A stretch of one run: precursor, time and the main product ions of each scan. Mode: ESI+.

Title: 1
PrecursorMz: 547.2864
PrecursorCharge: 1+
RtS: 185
productMz: [179.1784, 194.0557, 207.0303, 311.2870, 412.9016, 530.4576, 532.3094, 547.2855]
abundance: [21, 34, 18, 9, 28, 21, 9, 100]

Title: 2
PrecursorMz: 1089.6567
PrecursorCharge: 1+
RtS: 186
productMz: [271.1209, 753.3380, 863.5291, 922.4908, 1083.2277, 1085.0723, 1085.9948, 1089.6580]
abundance: [5, 1, 1, 1, 1, 1, 1, 100]

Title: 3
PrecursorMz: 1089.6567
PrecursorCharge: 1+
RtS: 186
productMz: [749.3292, 852.5684, 885.3279, 924.6029, 1045.6500, 1083.4325, 1087.0890, 1089.6575]
abundance: [1, 2, 1, 1, 1, 1, 1, 100]

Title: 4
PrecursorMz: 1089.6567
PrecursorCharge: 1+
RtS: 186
productMz: [117.0925, 254.0752, 381.1918, 437.1976, 478.1906, 480.3907, 517.2452, 557.2457, 614.6384, 665.6938, 750.3275, 751.3425, 755.3947, 781.5727, 798.5031, 896.5691, 924.6023, 941.5975, 942.5778, 942.6375, 985.3758, 1005.5032, 1032.6873, 1046.6357, 1085.0037, 1085.5465, 1087.5679, 1089.6591]
abundance: [8, 4, 2, 2, 1, 3, 2, 1, 2, 2, 2, 3, 5, 1, 3, 4, 2, 2, 4, 2, 5, 2, 1, 1, 3, 3, 1, 100]

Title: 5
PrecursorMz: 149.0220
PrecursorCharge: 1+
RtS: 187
productMz: [65.0400, 121.0275, 131.0878]
abundance: [7, 100, 15]

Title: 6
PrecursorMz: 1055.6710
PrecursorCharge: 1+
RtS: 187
productMz: [1055.2333, 1055.3899, 1055.4579, 1055.5671, 1055.6688, 1055.7728, 1055.9304, 1056.1543]
abundance: [2, 1, 3, 8, 100, 2, 3, 1]

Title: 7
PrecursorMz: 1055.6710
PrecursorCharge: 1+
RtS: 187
productMz: [598.2863, 620.8438, 663.5568, 760.3353, 809.4013, 899.5121, 905.0881, 926.1492, 989.5674, 1037.6755, 1049.6337, 1055.6740]
abundance: [4, 3, 2, 1, 1, 3, 3, 1, 1, 1, 1, 100]

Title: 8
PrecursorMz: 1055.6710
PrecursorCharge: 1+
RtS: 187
productMz: [158.9624, 209.1244, 225.0702, 227.2118, 262.1575, 266.0810, 286.0056, 311.1405, 338.1370, 458.2068, 462.2806, 466.1267, 513.9634, 547.2522, 604.2700, 632.3474, 709.4998, 745.3419, 749.5051, 759.3433, 784.5616, 862.6014, 863.6008, 908.5968, 956.5643, 1037.6969, 1050.3977, 1055.6713]
abundance: [3, 4, 2, 4, 2, 1, 1, 3, 3, 1, 2, 2, 2, 1, 2, 4, 2, 3, 2, 6, 2, 3, 2, 2, 2, 2, 1, 100]

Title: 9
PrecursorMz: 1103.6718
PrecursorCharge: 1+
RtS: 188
productMz: [412.1010, 1059.6445, 1098.2665, 1103.6780]
abundance: [1, 2, 1, 100]

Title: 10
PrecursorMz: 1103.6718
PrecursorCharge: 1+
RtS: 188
productMz: [797.5291, 808.3727, 843.8418, 877.9964, 1103.6748]
abundance: [2, 3, 3, 1, 100]

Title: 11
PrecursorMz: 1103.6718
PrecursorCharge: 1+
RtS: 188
productMz: [110.0424, 241.1204, 367.1699, 400.1786, 548.2551, 548.3605, 604.2713, 671.3983, 744.6006, 811.5214, 878.6998, 912.5701, 928.9942, 943.1657, 956.6296, 957.3796, 1003.5645, 1085.6442, 1098.0751, 1099.9971, 1103.6785]
abundance: [5, 6, 4, 5, 3, 3, 3, 1, 2, 2, 1, 1, 1, 1, 2, 3, 1, 2, 2, 1, 100]

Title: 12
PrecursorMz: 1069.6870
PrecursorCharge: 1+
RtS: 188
productMz: [358.1732, 527.9654, 662.4865, 1056.8762, 1063.8684, 1069.6927]
abundance: [1, 3, 4, 2, 1, 100]

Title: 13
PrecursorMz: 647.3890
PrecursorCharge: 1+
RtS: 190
productMz: [330.2849, 437.2087, 643.8701, 645.2817, 647.3920]
abundance: [2, 2, 1, 3, 100]

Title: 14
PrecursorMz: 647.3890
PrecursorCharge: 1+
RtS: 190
productMz: [103.0374, 121.0606, 140.0548, 170.0647, 310.0009, 527.3300, 590.4072, 621.3937, 643.7870, 647.3914]
abundance: [13, 36, 8, 9, 4, 10, 3, 6, 4, 100]

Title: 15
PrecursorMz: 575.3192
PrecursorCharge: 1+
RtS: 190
productMz: [530.9619, 575.3220]
abundance: [1, 100]

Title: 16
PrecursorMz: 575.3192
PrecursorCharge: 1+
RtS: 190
productMz: [57.0717, 82.0260, 199.0999, 412.2715, 532.4715, 543.4479, 575.3231]
abundance: [25, 7, 7, 10, 4, 2, 100]

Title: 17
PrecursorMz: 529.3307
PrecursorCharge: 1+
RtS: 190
productMz: [461.5131, 529.3339]
abundance: [1, 100]

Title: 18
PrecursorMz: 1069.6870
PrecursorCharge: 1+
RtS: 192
productMz: [1043.9005, 1069.6948]
abundance: [1, 100]

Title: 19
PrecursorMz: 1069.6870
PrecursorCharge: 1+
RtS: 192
productMz: [1025.6561, 1069.6949]
abundance: [1, 100]

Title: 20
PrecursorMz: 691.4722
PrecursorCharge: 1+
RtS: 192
productMz: [87.0426, 112.0858, 271.1256, 435.2338, 436.2373, 437.2442, 518.0935, 558.0286, 645.3868, 688.2200, 691.4734]
abundance: [3, 1, 2, 11, 6, 1, 1, 1, 1, 1, 100]

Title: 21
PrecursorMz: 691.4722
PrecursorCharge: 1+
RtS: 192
productMz: [435.2324, 436.2373, 437.2314, 437.2503, 453.2442, 454.2464, 691.4753]
abundance: [100, 16, 3, 3, 3, 4, 96]

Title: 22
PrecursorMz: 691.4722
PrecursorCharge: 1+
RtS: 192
productMz: [435.2349, 436.2385, 437.2383, 453.2428]
abundance: [100, 25, 6, 7]

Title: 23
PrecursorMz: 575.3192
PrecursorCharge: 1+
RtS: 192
productMz: [185.1567, 312.2191, 408.8917, 571.6628, 575.3245]
abundance: [4, 6, 2, 2, 100]

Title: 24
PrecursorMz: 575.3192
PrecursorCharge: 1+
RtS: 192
productMz: [62.0575, 62.0731, 147.0643, 175.0138, 232.1042, 233.1157, 249.1758, 465.3505, 484.4152, 531.3524, 541.4519, 575.3193]
abundance: [11, 1, 13, 10, 7, 8, 2, 3, 7, 1, 10, 100]

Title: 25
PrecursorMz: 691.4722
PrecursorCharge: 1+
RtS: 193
productMz: [119.0857, 224.0734, 283.0177, 435.2321, 435.6905, 436.2470, 626.3948, 689.0995, 691.4728]
abundance: [2, 3, 1, 14, 1, 4, 1, 1, 100]

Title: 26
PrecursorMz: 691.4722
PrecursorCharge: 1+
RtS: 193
productMz: [85.0302, 231.8625, 255.1160, 334.1921, 387.0691, 413.3157, 429.3340, 435.2331, 436.2350, 439.1804, 453.8988, 559.8438, 656.5071, 691.4783]
abundance: [8, 1, 3, 3, 3, 9, 3, 62, 15, 5, 1, 6, 2, 100]

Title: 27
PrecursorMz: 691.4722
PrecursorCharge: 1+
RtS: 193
productMz: [71.0508, 72.0829, 83.0477, 175.1130, 181.0868, 193.1219, 199.0675, 241.0986, 407.2396, 435.2336, 436.2324, 437.2398, 453.2456, 454.2516, 455.2537, 564.2540, 635.4348]
abundance: [5, 6, 7, 2, 3, 5, 3, 2, 3, 100, 23, 4, 3, 6, 3, 4, 2]

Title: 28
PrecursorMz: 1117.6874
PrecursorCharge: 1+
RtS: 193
productMz: [1112.0970, 1117.6918]
abundance: [1, 100]

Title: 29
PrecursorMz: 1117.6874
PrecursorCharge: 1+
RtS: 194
productMz: [340.1348, 388.1983, 401.0973, 411.2162, 421.7443, 447.1862, 547.2098, 604.2909, 667.3087, 724.4794, 724.7491, 729.3456, 753.3565, 827.5380, 925.9378, 926.5803, 953.6807, 970.6327, 971.6213, 1011.4087, 1073.6781, 1074.3014, 1089.9755, 1099.6993, 1111.9231, 1117.6925]
abundance: [1, 1, 1, 1, 1, 1, 2, 1, 1, 2, 1, 1, 1, 1, 1, 1, 1, 2, 1, 1, 1, 1, 1, 1, 1, 100]

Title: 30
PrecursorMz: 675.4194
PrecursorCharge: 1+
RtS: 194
productMz: [675.4235]
abundance: [100]

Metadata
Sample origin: Antarctic bacteria
Mass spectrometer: Agilent QTOF
Preparation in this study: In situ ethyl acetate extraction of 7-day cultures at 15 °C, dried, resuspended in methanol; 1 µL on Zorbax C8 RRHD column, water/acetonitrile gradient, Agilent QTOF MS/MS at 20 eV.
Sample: treatment: untreated control; medium: ISP2
Study: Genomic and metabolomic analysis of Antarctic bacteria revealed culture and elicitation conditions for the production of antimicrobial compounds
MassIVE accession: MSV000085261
